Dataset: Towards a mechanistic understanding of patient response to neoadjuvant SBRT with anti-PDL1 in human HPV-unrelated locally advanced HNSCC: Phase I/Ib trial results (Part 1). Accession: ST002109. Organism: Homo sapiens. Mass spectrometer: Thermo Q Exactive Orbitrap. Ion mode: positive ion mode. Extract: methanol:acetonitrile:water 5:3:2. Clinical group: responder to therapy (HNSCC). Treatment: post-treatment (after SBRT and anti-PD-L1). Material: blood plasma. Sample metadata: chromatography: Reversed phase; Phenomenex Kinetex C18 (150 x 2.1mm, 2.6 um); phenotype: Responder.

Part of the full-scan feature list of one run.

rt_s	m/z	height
156	281.051	9.1e3
156	112.087	1.3e5
156	83.487	4.3e4
156	82.638	4.2e4
156	83.081	2.7e4
156	83.040	2.2e4
156	264.090	2.0e4
156	595.156	1.6e4
156	141.015	1.5e4
156	154.093	1.4e4
156	139.158	1.4e4
156	179.129	1.4e4
156	152.045	1.3e4
156	85.029	1.3e4
156	127.062	1.2e4
156	86.085	1.1e4
156	248.059	1.1e4
156	228.196	1.1e4
156	89.035	1.0e4
156	189.077	1.0e4
156	156.102	1.0e4
156	835.602	1.0e4
156	771.571	9.9e3
156	114.079	9.1e3
156	102.068	8.7e3
156	729.589	8.6e3
156	121.051	8.2e3
156	172.170	8.0e3
156	115.070	7.6e3
156	140.036	6.7e3
157	512.415	1.9e4
157	556.441	1.8e4
157	86.037	1.1e4
157	118.065	1.1e4
157	216.088	1.0e4
157	166.086	9.9e3
158	468.389	2.4e4
158	280.263	2.4e4
158	156.041	1.7e4
158	150.128	1.4e4
158	96.922	1.2e4
158	142.050	1.0e4
158	838.508	1.0e4
158	523.358	9.6e3
158	127.106	6.9e3
159	380.337	1.8e4
159	424.363	1.4e4
159	169.145	1.2e4
159	341.266	1.1e4
159	99.045	1.1e4
159	336.310	1.0e4
159	336.326	2.6e4
159	100.113	1.0e4
160	85.068	1.7e4
160	241.119	7.2e3
161	798.538	1.7e4
161	768.587	1.3e4
161	675.543	1.1e4
161	86.037	1.1e4
161	546.354	1.1e4
161	224.067	8.6e3
161	123.069	8.5e3
161	200.201	6.5e3
161	115.039	1.0e4
161	114.043	1.0e4
162	149.082	7.6e4
162	121.059	1.0e4
162	102.068	8.9e3
162	352.321	2.5e4
162	171.138	8.5e3
162	113.091	8.2e3
162	137.065	7.3e3
163	217.104	3.0e4
163	482.405	2.5e4
163	122.097	2.2e4
163	526.431	2.2e4
163	83.041	2.1e4
163	785.651	1.5e4
163	796.524	1.5e4
163	570.457	1.4e4
163	840.523	1.3e4
163	73.077	1.2e4
163	794.604	1.2e4
163	523.359	1.1e4
163	832.580	1.1e4
163	230.103	8.7e3
163	99.069	8.3e3
163	130.050	1.8e5
163	438.379	2.2e4
163	394.353	1.8e4
163	726.559	1.1e4
163	269.211	9.9e3
163	124.076	9.7e3
163	71.025	6.8e3
163	811.667	1.8e4
163	192.124	1.6e4
163	145.097	1.3e4
163	86.037	1.2e4
163	85.053	1.1e4
163	85.061	1.0e4
